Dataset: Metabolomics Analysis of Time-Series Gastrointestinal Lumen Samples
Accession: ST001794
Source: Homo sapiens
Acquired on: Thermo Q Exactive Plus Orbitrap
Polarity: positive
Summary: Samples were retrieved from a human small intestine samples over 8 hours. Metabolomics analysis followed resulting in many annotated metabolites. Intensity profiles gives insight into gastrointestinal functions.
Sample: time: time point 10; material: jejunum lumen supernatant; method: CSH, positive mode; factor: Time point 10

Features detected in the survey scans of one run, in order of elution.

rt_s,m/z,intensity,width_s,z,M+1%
24,264.1466,1.8e5,2,-,-
24,255.1349,1.8e5,3,-,-
24,218.0820,1.7e5,6,-,-
24,218.1397,1.7e5,4,-,-
24,242.1031,1.7e5,3,-,-
24,279.1442,1.7e5,2,-,-
24,228.1239,1.7e5,3,-,-
24,229.1192,1.6e5,2,-,-
24,255.1140,1.6e5,2,-,-
24,185.0930,1.6e5,2,-,-
24,344.2297,1.6e5,3,-,-
24,237.1245,1.5e5,3,-,-
24,302.1412,1.5e5,7,-,-
24,282.1209,1.4e5,2,-,-
24,276.1243,1.4e5,5,-,-
24,224.0928,1.4e5,2,-,-
25,151.0972,1.1e6,4,-,-
25,132.1025,9.9e5,3,-,-
25,204.1029,9.5e5,2,-,-
25,146.0931,7.2e5,2,-,-
25,196.0980,6.9e5,2,-,-
25,140.0713,6.2e5,2,-,-
25,216.1027,5.9e5,2,-,-
25,138.0920,5.6e5,4,-,-
25,146.1182,5.3e5,2,-,-
25,226.1436,5.2e5,3,-,-
25,188.0714,4.8e5,5,-,-
25,185.1293,4.2e5,4,-,-
25,307.0706,3.9e5,2,-,-
25,256.1765,3.8e5,5,-,-
25,244.1346,3.7e5,2,-,-
25,179.1187,3.6e5,3,-,-
25,178.1234,3.5e5,4,-,-
25,208.0977,3.5e5,5,-,-
25,154.0869,3.4e5,3,-,-
25,210.1137,3.4e5,1,-,-
25,123.0558,2.9e5,4,-,-
25,136.0764,2.8e5,4,-,-
25,134.1181,2.7e5,2,-,-
25,212.1502,2.7e5,3,-,-
25,166.1234,2.6e5,4,-,-
25,168.1027,2.6e5,3,-,-
25,222.1136,2.6e5,5,-,-
25,184.1340,2.6e5,4,-,-
25,300.2031,2.3e5,5,-,-
25,121.0402,2.2e5,2,-,-
25,209.1295,2.1e5,4,-,-
25,196.1343,2.1e5,2,-,-
25,232.0979,2.0e5,4,-,-
25,139.0508,2.0e5,2,-,-
25,153.0665,2.0e5,3,-,-
25,248.1292,2.0e5,3,-,-
25,190.0870,2.0e5,4,-,-
25,120.0813,2.0e5,4,-,-
25,218.1186,2.0e5,2,-,-
25,206.1186,2.0e5,2,-,-
25,272.1292,1.9e5,4,-,-
25,202.1447,1.9e5,2,-,-
25,267.1332,1.8e5,4,-,-
25,192.1029,1.7e5,2,-,-
25,232.1343,1.7e5,2,-,-
25,208.1339,1.6e5,3,-,-
25,198.1134,1.5e5,2,-,-
25,167.0824,1.5e5,3,-,-
25,225.1242,1.4e5,2,-,-
25,283.1764,1.4e5,2,-,-
25,122.0970,9.8e5,4,-,-
25,174.0921,8.9e5,4,-,-
25,150.0920,5.2e5,3,-,-
25,267.1119,5.1e5,3,-,-
25,168.1238,2.8e5,4,-,-
25,240.1816,1.7e5,5,-,-
26,163.1237,8.7e5,2,-,-
26,299.1270,1.0e6,2,-,-
26,560.2657,8.4e5,2,1,33
26,496.3118,7.2e5,3,1,31
26,249.1586,6.4e5,3,-,-
26,244.0980,6.3e5,4,-,-
26,215.1263,5.3e5,2,-,-
26,200.0747,4.5e5,4,-,-
26,536.3270,4.4e5,3,-,-
26,176.0714,4.3e5,4,-,-
26,225.1109,3.7e5,3,-,-
26,133.3294,3.6e5,2,-,-
26,214.1449,3.4e5,6,-,-
26,329.1765,3.0e5,3,-,-
26,174.1496,2.5e5,4,-,-
26,133.3326,2.3e5,2,-,-
26,380.1178,2.3e5,2,-,-
26,331.1649,2.2e5,2,-,-
26,628.2535,2.0e5,3,-,-
26,351.1353,1.9e5,4,-,-
26,367.1302,1.9e5,5,-,-
26,146.1546,1.8e5,3,-,-
26,150.1285,1.4e5,2,-,-
26,176.1077,1.4e5,3,-,-
27,340.2609,6.8e5,3,1,21
27,210.1108,6.5e5,2,-,-
27,494.2962,5.5e5,3,1,36
27,188.1078,5.3e5,4,-,-
27,193.1445,5.1e5,2,-,-
27,577.3378,4.8e5,3,-,-
27,347.2322,4.6e5,2,-,-
27,581.3690,3.5e5,2,-,-
27,317.1589,3.4e5,2,-,-
27,203.1398,3.2e5,2,-,-
27,561.3391,3.0e5,2,-,-
27,595.3488,3.0e5,3,-,-
27,591.3165,2.9e5,2,-,-
27,205.0981,2.6e5,5,-,-
27,210.1498,2.5e5,4,-,-
27,575.3219,2.3e5,2,-,-
27,352.2336,2.1e5,2,-,-
27,294.1363,2.0e5,2,-,-
27,243.1715,1.8e5,4,-,-
27,134.0640,1.6e5,2,-,-
27,287.1486,1.6e5,3,-,-
27,293.0648,1.5e5,2,-,-
27,609.3281,1.5e5,2,-,-
27,278.1613,1.4e5,4,-,-
27,265.1551,1.4e5,3,-,-
27,165.0918,1.4e5,3,-,-
27,309.1819,1.4e5,2,-,-
27,306.2290,1.1e6,2,-,-
27,207.0597,9.0e5,3,-,-
27,135.1021,8.1e5,9,-,-
27,490.2661,8.0e5,2,-,-
27,151.1124,6.8e5,3,-,-
27,239.1189,6.2e5,3,-,-
27,235.1814,5.9e5,3,-,-
27,279.1717,5.8e5,3,-,-
27,181.0728,5.7e5,4,-,-
27,563.3586,5.6e5,2,-,-
27,211.1450,5.3e5,3,-,-
27,515.3183,4.8e5,3,-,-
27,217.1919,4.8e5,2,-,-
27,579.3540,4.7e5,2,-,-
27,226.0544,4.2e5,3,-,-
27,186.1496,4.1e5,3,-,-
27,197.1293,4.1e5,4,-,-
27,343.1855,4.0e5,2,-,-
27,285.1321,3.8e5,2,-,-
27,217.1553,3.5e5,3,-,-
27,230.1761,3.5e5,6,-,-
27,565.3743,3.2e5,3,-,-
27,593.3333,3.2e5,2,-,-
27,133.1017,3.1e5,3,-,-
27,491.2305,2.7e5,2,-,-
27,183.1024,2.7e5,3,-,-
27,270.2190,2.7e5,3,-,-
27,288.1819,2.5e5,4,-,-
27,280.1759,2.4e5,3,-,-
27,278.1975,2.3e5,2,-,-
27,208.0436,2.3e5,4,-,-
27,240.1238,2.2e5,5,-,-
27,290.1612,2.1e5,2,-,-
27,209.1657,2.0e5,4,-,-
27,259.2029,1.9e5,2,-,-
27,238.1004,1.9e5,3,-,-
27,233.1870,1.9e5,2,-,-
27,202.0870,1.9e5,4,-,-
27,566.4303,1.9e5,2,-,-
27,568.2967,1.9e5,2,-,-
27,475.2939,1.8e5,2,-,-
27,519.2965,1.7e5,2,-,-
27,142.1233,1.7e5,3,-,-
27,137.0967,1.7e5,3,-,-
27,597.3637,1.7e5,2,-,-
27,200.1078,1.6e5,3,-,-
27,136.1127,1.6e5,3,-,-
27,177.1030,1.6e5,3,-,-
27,144.0815,1.5e5,3,-,-
27,374.2556,1.5e5,2,-,-
27,257.1872,1.5e5,4,-,-
27,432.2242,1.4e5,2,-,-
28,292.2132,1.0e6,3,-,-
28,310.2027,9.2e5,3,1,23
28,170.1182,7.8e5,3,-,-
28,214.0810,7.6e5,11,-,-
28,247.1552,5.9e5,2,-,-
28,188.1289,5.3e5,3,-,-
28,246.1712,5.2e5,3,-,-
28,544.2709,5.2e5,2,-,-
28,215.1398,4.7e5,3,-,-
28,155.1073,4.3e5,3,-,-
28,271.1664,4.3e5,2,-,-
28,245.1396,4.2e5,3,-,-
28,290.1784,4.0e5,3,-,-
28,263.1404,3.9e5,2,-,-
28,289.1767,3.9e5,2,-,-
28,245.1871,3.6e5,2,-,-
28,330.2290,3.5e5,3,-,-
28,154.1233,3.0e5,4,-,-
28,167.1073,2.9e5,3,-,-
28,561.3617,2.6e5,3,-,-
28,301.1195,2.3e5,4,-,-
28,169.0867,2.1e5,3,-,-
28,607.3846,2.1e5,5,-,-
28,242.1762,1.8e5,3,-,-
28,274.1661,1.7e5,2,-,-
28,228.1606,1.7e5,5,-,-
28,293.1872,1.6e5,3,-,-
28,156.1026,1.5e5,2,-,-
28,284.1295,1.5e5,4,-,-
28,153.0917,1.5e5,3,-,-
28,260.1509,1.5e5,6,-,-
28,288.2183,1.4e5,3,-,-
28,388.1774,1.4e5,4,-,-
28,1015.6017,8.0e5,2,-,-
28,300.2184,6.3e5,3,-,-
28,198.1497,5.3e5,3,-,-
28,381.1457,4.3e5,2,-,-
28,299.1403,3.4e5,2,-,-
28,503.3387,2.7e5,2,-,-
28,123.0809,2.3e5,8,-,-
28,207.1390,1.6e5,3,-,-
28,258.0986,1.4e5,3,-,-
28,322.1874,1.4e5,2,-,-
28,129.3306,1.0e6,2,-,-
28,467.2816,1.0e6,2,-,-
28,520.3322,9.4e5,3,-,-
28,251.1864,7.0e5,2,-,-
28,129.3337,6.8e5,2,-,-
28,259.1553,4.4e5,3,-,-
28,312.2182,4.2e5,3,-,-
28,358.2717,4.1e5,2,-,-
28,255.1602,3.8e5,2,-,-
28,120.5714,3.7e5,2,-,-
28,336.2395,3.7e5,2,-,-
28,216.1604,3.5e5,3,-,-
28,397.2714,3.4e5,2,-,-
28,508.2773,3.3e5,4,-,-
28,212.1656,3.2e5,4,-,-
28,505.3541,2.7e5,3,-,-
28,248.1503,2.6e5,2,-,-
28,120.5741,2.4e5,2,-,-
28,523.3647,2.4e5,3,-,-
29,200.1653,9.9e5,2,-,-
29,556.3325,9.6e5,2,1,42
29,365.1511,6.3e5,2,-,-
29,531.3479,5.0e5,2,-,-
29,538.2545,4.8e5,3,-,-
29,478.3010,4.3e5,3,-,-
29,584.3452,3.9e5,2,-,-
29,538.3226,3.2e5,3,-,-
29,304.1765,2.9e5,4,-,-
29,743.2954,2.9e5,2,-,-
29,318.1925,2.7e5,3,-,-
29,539.3589,2.6e5,2,-,-
29,231.1713,2.3e5,2,-,-
29,333.1459,1.0e6,2,1,18
29,125.0740,1.0e6,2,-,-
29,347.1616,9.4e5,2,-,-
29,271.1552,8.6e5,2,-,-
29,274.1450,8.4e5,2,-,-
29,125.0769,7.2e5,2,-,-
29,481.3297,7.1e5,2,-,-
29,651.3634,6.5e5,2,-,-
29,334.2239,5.6e5,2,-,-
29,573.3601,4.6e5,2,-,-
29,149.0603,4.0e5,2,-,-
29,257.1759,3.5e5,2,-,-
29,320.2083,3.2e5,1,-,-
29,601.4269,2.7e5,2,-,-
29,125.3249,2.6e5,2,-,-
29,304.2130,2.3e5,2,-,-
29,471.3495,2.3e5,2,-,-
29,544.3485,2.1e5,2,-,-
29,292.1764,2.0e5,3,-,-
29,227.1651,1.9e5,2,-,-
29,362.2191,1.9e5,4,-,-
29,332.2445,1.9e5,4,-,-
29,350.2556,1.8e5,2,-,-
30,289.2498,7.6e5,1,-,-
30,338.2338,7.4e5,2,-,-
30,224.1864,6.3e5,2,-,-
30,514.3219,4.5e5,2,-,-
30,266.1735,3.2e5,1,-,-
30,198.1776,2.7e5,8,-,-
30,331.1302,2.2e5,3,-,-
30,915.6335,9.2e5,2,1,64
30,987.5991,8.9e5,2,-,-
30,214.1010,7.0e5,6,-,-
30,334.1874,3.5e5,3,-,-
30,129.0703,2.2e5,2,-,-
30,142.0783,2.1e5,2,-,-
30,356.2446,1.1e6,2,-,-
30,120.8337,9.1e5,2,-,-
30,524.3709,8.3e5,2,-,-
30,237.1596,7.5e5,2,-,-
30,120.8364,5.4e5,2,-,-
30,128.0625,5.2e5,2,-,-
30,280.2283,4.1e5,2,-,-
30,345.0616,3.6e5,1,-,-
30,567.4394,3.5e5,2,-,-
30,233.1543,3.0e5,2,-,-
30,299.2341,3.0e5,2,-,-
30,539.4079,2.1e5,2,-,-
30,155.0860,1.9e5,2,-,-
30,326.2343,1.7e5,2,-,-
31,219.1751,1.1e6,3,1,16
31,273.1245,9.0e5,2,-,-
31,497.3604,6.1e5,2,-,-
31,214.1809,5.8e5,3,-,-
31,214.1472,5.0e5,14,-,-
31,517.3107,2.1e5,3,-,-
31,975.5946,9.8e5,1,-,-
31,553.4235,3.9e5,2,-,-
31,320.2448,3.8e5,2,-,-
31,465.3346,3.2e5,2,-,-
31,255.1138,3.2e5,1,-,-
31,201.1129,2.6e5,1,-,-
31,195.1387,1.4e5,5,-,-
32,264.2334,9.0e5,2,-,-
32,937.6162,8.0e5,1,1,49
32,233.1909,7.7e5,2,-,-
32,123.1173,7.6e5,3,-,-
32,348.2759,7.6e5,2,1,24
32,474.3447,6.8e5,2,-,-
32,169.1229,6.0e5,3,-,-
32,446.3131,5.6e5,2,1,29
32,336.2032,4.6e5,2,-,-
32,151.1124,3.4e5,3,-,-
32,322.1874,3.4e5,2,-,-
32,301.1658,3.0e5,1,-,-
32,773.3060,2.8e5,2,-,-
32,741.2797,2.8e5,2,-,-
32,350.2187,2.1e5,1,-,-
32,308.2081,2.0e5,3,-,-
32,434.2765,1.7e5,1,-,-
32,913.6189,1.5e5,2,-,-
32,364.2345,7.4e5,2,-,-
32,214.1506,3.3e5,7,-,-
32,295.1740,1.9e5,3,-,-
32,173.1655,1.8e5,2,-,-
32,401.3426,1.4e5,2,-,-
33,376.2709,1.0e6,2,1,19
33,453.3703,6.6e5,1,-,-
33,408.3126,3.3e5,1,-,-
33,462.3235,2.6e5,1,-,-
33,469.3538,1.7e5,2,-,-
33,514.4122,1.5e5,2,-,-
33,481.3002,7.5e5,2,-,-
33,386.2918,4.4e5,5,1,25
33,175.1489,3.2e5,4,-,-
33,212.0208,2.8e5,2,-,-
33,454.3911,2.2e5,2,-,-
33,539.3039,1.9e5,2,-,-
33,562.3802,1.8e5,1,-,-
33,224.2016,1.5e5,3,-,-
34,506.2931,7.3e5,2,-,-
34,250.1789,6.2e5,3,-,-
34,340.2496,6.2e5,3,1,19
34,135.1021,6.0e5,12,-,-
34,193.1596,4.4e5,4,1,17
34,211.1704,4.3e5,3,-,-
34,360.2760,4.1e5,2,-,-
34,372.2761,2.4e5,4,-,-
34,187.0623,1.9e5,4,-,-
34,338.2189,1.7e5,2,-,-
34,362.2552,1.6e5,3,-,-
34,196.1810,1.4e5,2,-,-
34,292.1766,5.1e5,2,-,-
34,528.2753,3.4e5,2,-,-
34,380.3006,2.7e5,3,-,-
34,320.2082,2.6e5,2,-,-
34,292.2648,2.6e5,2,-,-
34,717.3701,2.4e5,3,-,-
34,284.1869,2.0e5,2,-,-
34,500.3606,1.7e5,2,-,-
34,146.9809,1.7e5,4,-,-
34,239.1290,1.6e5,2,-,-
34,215.1280,1.6e5,2,-,-
34,540.3380,1.5e5,2,-,-
34,412.3074,2.8e5,2,-,-
34,486.3812,2.3e5,2,-,-
34,288.9234,1.8e5,2,-,-
34,381.3133,1.7e5,2,-,-
34,505.3178,1.6e5,2,-,-
34,220.9354,1.5e5,3,-,-
34,388.3074,1.4e5,2,-,-
35,465.3343,5.3e5,1,-,-
35,480.3339,3.9e5,2,-,-
35,460.2713,3.5e5,1,1,23
35,383.3285,3.3e5,2,-,-
35,214.1062,3.0e5,5,-,-
35,475.3091,2.3e5,3,-,-
35,506.3318,7.3e5,2,-,-
35,214.1024,7.2e5,7,-,-
35,431.2199,5.9e5,3,-,-
35,382.2601,4.7e5,1,-,-
35,267.1238,4.7e5,2,-,-
35,409.1638,4.6e5,2,-,-
35,430.3180,2.6e5,2,-,-
35,542.3529,1.9e5,2,-,-
36,224.9056,1.1e6,2,-,-
36,881.6278,8.4e5,2,-,-
36,224.9125,7.2e5,1,-,-
36,225.1564,6.5e5,2,-,-
36,918.6119,6.4e5,1,-,-
